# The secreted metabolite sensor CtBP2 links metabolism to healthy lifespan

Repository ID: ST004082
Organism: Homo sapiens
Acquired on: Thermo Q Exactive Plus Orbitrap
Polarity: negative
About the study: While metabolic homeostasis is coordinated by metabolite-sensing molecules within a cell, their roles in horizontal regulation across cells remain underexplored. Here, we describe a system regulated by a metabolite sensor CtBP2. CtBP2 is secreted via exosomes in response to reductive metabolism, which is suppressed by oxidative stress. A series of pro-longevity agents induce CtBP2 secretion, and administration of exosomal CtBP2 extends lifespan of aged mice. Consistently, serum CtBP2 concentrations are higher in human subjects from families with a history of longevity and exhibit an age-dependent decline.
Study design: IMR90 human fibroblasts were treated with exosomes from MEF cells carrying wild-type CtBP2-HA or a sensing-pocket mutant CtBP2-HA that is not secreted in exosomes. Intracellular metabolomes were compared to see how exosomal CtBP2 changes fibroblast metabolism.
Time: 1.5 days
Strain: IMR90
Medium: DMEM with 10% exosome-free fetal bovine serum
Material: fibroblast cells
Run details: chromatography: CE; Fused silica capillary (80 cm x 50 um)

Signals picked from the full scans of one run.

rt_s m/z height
305 359.119 2.2e4
305 459.112 2.2e4
305 287.098 1.5e4
305 343.124 1.4e4
305 71.014 1.3e4
305 119.035 1.3e4
305 195.051 1.2e4
305 357.151 1.1e4
305 375.114 1.1e4
305 181.048 1.0e4
305 115.004 1.0e4
305 255.072 1.0e4
305 181.097 9.5e3
305 237.061 9.5e3
305 110.985 9.1e3
305 457.096 8.8e3
305 423.090 8.5e3
305 149.047 7.1e3
305 156.991 6.8e3
305 329.109 6.2e3
305 83.014 6.0e3
305 365.155 5.5e3
306 182.075 2.8e5
306 179.056 5.0e4
306 225.061 3.0e4
306 105.019 2.7e4
306 101.024 2.3e4
306 135.030 1.7e4
306 507.204 1.5e4
306 447.099 1.5e4
306 163.025 1.3e4
306 89.024 1.2e4
306 270.083 1.0e4
306 371.136 1.0e4
306 209.066 1.0e4
306 341.108 9.2e3
306 165.040 8.5e3
306 223.046 8.0e3
306 489.193 7.4e3
306 383.114 7.1e3
306 683.009 7.0e3
306 360.129 6.1e3
306 323.098 5.0e3
306 78.959 2.9e5
306 361.135 6.7e4
306 163.061 5.7e4
306 244.067 3.8e4
306 257.088 3.7e4
306 211.082 3.3e4
306 325.125 2.2e4
306 147.045 1.9e4
306 265.020 1.5e4
306 73.029 1.4e4
306 193.035 1.4e4
306 1007.369 1.3e4
306 287.117 1.3e4
306 336.141 1.2e4
306 119.050 1.1e4
306 325.114 1.1e4
306 71.013 1.0e4
306 662.262 1.0e4
306 463.073 9.7e3
306 273.082 9.1e3
306 349.122 9.0e3
306 269.051 8.9e3
306 299.098 8.8e3
306 505.188 7.2e3
306 205.035 7.2e3
306 339.093 7.0e3
306 341.120 6.7e3
306 284.098 6.7e3
306 387.161 6.7e3
306 309.059 6.6e3
306 471.183 6.6e3
306 207.087 6.6e3
306 441.101 6.5e3
306 344.135 6.4e3
306 328.138 6.4e3
306 253.056 6.3e3
306 530.172 6.1e3
306 337.077 5.7e3
306 763.366 5.6e3
306 300.093 5.0e3
307 127.051 9.0e4
307 93.034 1.1e4
307 75.561 1.0e4
307 763.382 5.0e3
307 148.044 1.6e5
308 165.075 6.4e4
308 154.062 4.2e4
308 326.135 1.5e4
308 262.048 9.5e3
308 104.035 1.3e5
308 147.045 1.5e4
308 163.040 1.5e4
308 75.561 1.1e4
309 182.075 1.1e5
309 101.072 7.7e3
309 902.660 6.7e3
309 511.165 5.8e3
309 327.130 6.5e3
309 118.049 5.5e3
309 425.117 5.0e3
310 146.065 1.2e5
310 127.051 9.5e4
310 116.983 7.9e4
310 274.141 1.7e4
310 710.009 1.6e4
310 280.103 6.2e3
310 235.057 6.1e3
310 78.959 2.8e5
310 291.131 1.3e5
310 313.113 1.7e4
310 181.068 1.7e4
310 146.059 1.5e4
310 329.086 1.3e4
310 286.102 9.7e3
310 302.076 5.6e3
311 104.035 1.9e5
311 243.038 1.8e5
311 480.183 4.6e4
311 264.120 3.7e4
311 250.104 1.7e4
311 135.030 8.1e3
311 341.015 5.3e3
311 241.050 5.1e3
312 578.160 1.3e4
312 696.030 1.2e4
312 266.088 8.5e3
312 168.066 6.7e3
312 555.994 5.2e3
313 78.959 3.1e5
313 88.988 1.9e5
313 286.114 1.2e5
313 163.061 3.0e4
313 105.039 6.9e3
313 448.167 6.1e3
313 116.983 1.1e5
313 377.025 6.7e4
313 87.009 1.7e4
313 298.114 1.5e4
313 202.012 1.3e4
313 277.033 9.3e3
313 159.030 8.2e3
313 322.112 6.4e3
314 124.007 2.7e5
314 238.010 6.3e3
314 78.959 3.1e5
314 334.125 1.7e4
314 72.009 8.7e3
314 432.102 8.3e3
314 267.073 6.7e3
314 174.041 5.4e3
314 119.048 5.3e3
315 216.028 1.3e5
315 682.014 3.1e4
315 79.957 2.8e4
315 237.109 2.4e4
315 75.561 1.3e4
315 279.052 1.2e4
315 515.914 1.0e4
315 307.114 8.1e3
315 502.040 7.8e3
315 259.091 6.4e3
315 390.900 5.4e3
315 214.039 5.0e3
315 98.974 4.9e3
315 292.923 2.7e4
315 417.938 1.8e4
315 176.936 1.3e4
316 78.959 3.3e5
316 186.965 4.2e4
316 94.981 2.2e4
316 76.970 7.8e3
317 640.929 6.3e3
317 75.561 1.4e4
318 431.101 1.1e4
318 308.082 7.2e3
318 404.063 5.7e3
318 124.010 5.1e3
318 359.119 4.9e3
319 306.086 1.5e5
319 529.077 1.2e4
319 765.944 5.7e3
320 79.957 6.0e4
320 486.149 5.5e3
320 78.959 2.6e5
320 556.115 1.1e4
320 223.980 9.3e3
321 249.022 1.8e5
321 221.984 1.7e5
321 472.013 7.0e4
321 444.975 4.2e4
321 569.990 3.5e4
321 597.028 2.8e4
321 695.004 2.1e4
321 499.051 2.1e4
321 667.967 1.6e4
321 113.036 1.4e4
321 722.042 1.0e4
321 820.019 9.4e3
321 126.011 8.6e3
321 271.004 8.6e3
321 76.970 8.3e3
321 464.032 7.8e3
321 792.982 7.6e3
321 81.953 5.7e3
321 986.100 5.5e3
321 79.957 6.2e4
321 229.023 3.1e4
321 75.561 1.4e4
321 125.007 1.2e4
321 374.036 1.1e4
321 300.181 1.1e4
321 125.004 5.8e3
322 126.003 6.2e4
322 346.999 5.3e4
322 125.011 2.9e4
322 214.002 2.2e4
322 436.994 1.3e4
322 474.009 1.0e4
322 986.500 5.5e3
322 131.046 2.1e5
322 307.089 1.2e4
322 114.019 9.5e3
322 985.899 6.4e3
323 624.066 7.2e3
323 681.130 5.1e3
323 542.952 1.3e4
323 821.413 5.6e3
323 922.664 5.3e3
324 319.961 2.4e4
324 113.036 1.7e4
324 132.049 1.6e4
324 256.061 1.1e4
324 313.125 2.8e4
326 176.936 1.6e4
326 75.561 1.5e4
326 76.970 1.1e4
326 88.988 1.4e5
326 108.996 2.4e4
326 461.127 5.4e3
327 377.025 5.2e4
327 280.052 1.2e4
327 363.150 1.2e4
327 211.082 6.2e3
327 277.033 6.1e3
327 475.002 4.9e3
327 754.360 6.4e3
328 176.936 1.9e4
328 88.988 1.2e5
328 116.983 4.5e4
329 221.060 6.4e4
330 116.983 4.0e4
330 94.981 3.4e4
330 108.996 3.0e4
330 75.562 1.6e4
330 76.970 1.4e4
330 566.624 6.9e3
331 688.727 8.7e3
331 710.740 4.9e3
332 166.051 6.2e3
332 176.936 2.0e4
332 164.039 1.2e4
332 279.052 9.6e3
332 284.125 4.8e3
333 75.562 1.5e4
333 73.029 1.1e4
333 403.139 9.9e3
334 174.947 2.9e4
334 629.715 5.0e3
334 221.060 2.3e5
334 741.071 8.8e3
334 708.206 4.9e3
335 311.055 1.4e4
335 710.009 1.3e4
335 991.893 1.2e4
335 991.292 9.8e3
335 710.944 8.9e3
335 826.074 7.0e3
335 992.094 6.0e3
335 319.037 7.7e4
335 417.013 2.3e4
335 991.492 1.7e4
335 612.967 1.3e4
335 991.693 1.0e4
335 514.990 1.0e4
335 707.919 5.6e3
335 134.028 5.1e3
336 76.970 1.4e4
336 155.002 1.1e4
336 341.146 8.7e3
336 88.988 1.1e5
336 182.075 2.5e4
336 280.052 8.4e3
338 88.988 1.2e5
338 186.965 1.1e5
338 614.241 9.4e3
338 284.942 8.2e3
338 76.970 1.3e4
339 158.925 7.7e3
339 684.830 5.7e3
340 610.799 1.9e4
340 292.923 1.1e5
340 390.900 4.8e4
340 174.947 3.7e4
340 176.936 2.9e4
340 488.877 2.7e4
340 455.118 1.8e4
340 586.854 1.5e4
340 96.960 6.3e3
341 357.141 4.2e4
341 553.095 5.1e3
342 108.996 3.5e4
342 75.562 1.7e4
342 98.974 6.8e3
342 216.928 6.1e3
342 412.882 4.8e3
343 671.262 1.3e4
344 241.093 1.9e5
344 279.049 1.5e5
344 377.025 5.6e4
344 271.067 4.5e4
344 182.075 4.0e4
344 116.983 1.3e4
344 361.135 1.0e4
344 183.076 9.8e3
344 163.061 7.3e3
344 179.056 5.5e3
344 239.077 5.3e3
344 277.033 4.8e3
344 657.247 7.3e3
344 78.960 7.0e3
346 452.188 7.2e3
347 438.173 8.4e3
347 334.879 7.3e3
348 512.822 1.2e4
348 151.040 2.2e4
349 73.029 1.1e4
350 108.996 3.5e4
350 236.903 7.0e3
351 174.947 3.3e4
351 76.970 1.8e4
351 180.033 4.4e4
351 108.996 3.7e4
351 278.010 1.5e4
351 155.002 1.3e4
351 603.277 5.7e3
354 260.125 7.7e3
355 75.562 1.9e4
355 564.303 5.6e3
356 88.988 6.2e4
356 277.033 8.5e3
356 223.082 6.0e3
356 241.093 2.5e5
356 279.049 2.0e5
356 377.025 6.1e4
356 182.075 4.6e4
356 271.067 4.2e4
356 363.150 1.7e4
356 361.135 1.5e4
356 179.056 1.1e4
356 163.061 9.3e3
356 239.077 8.4e3
356 461.127 7.9e3
356 459.112 7.4e3
356 211.082 7.1e3
356 87.009 6.7e3
356 359.119 6.7e3
356 101.024 6.3e3
356 632.204 5.9e3
356 475.002 5.6e3
357 176.936 2.0e4
357 452.167 1.1e4
358 73.569 1.8e4
358 619.288 8.3e3
358 96.968 4.9e3
358 844.182 4.5e4
358 942.159 1.1e4
358 73.680 4.8e3
359 84.455 1.3e4
360 711.089 1.9e5
360 662.603 1.7e5
360 73.569 1.2e5
360 540.053 1.1e5
360 758.089 1.0e5
360 993.657 5.4e4
360 682.014 5.1e4
360 752.097 4.6e4
360 1042.645 3.5e4
360 73.680 1.8e4
360 782.061 7.7e3
360 802.130 7.4e3
360 710.095 6.1e3
360 760.581 5.9e3
360 858.056 1.1e5
360 75.561 1.4e4
360 710.009 1.4e4
360 907.044 6.3e3
361 956.034 2.7e4
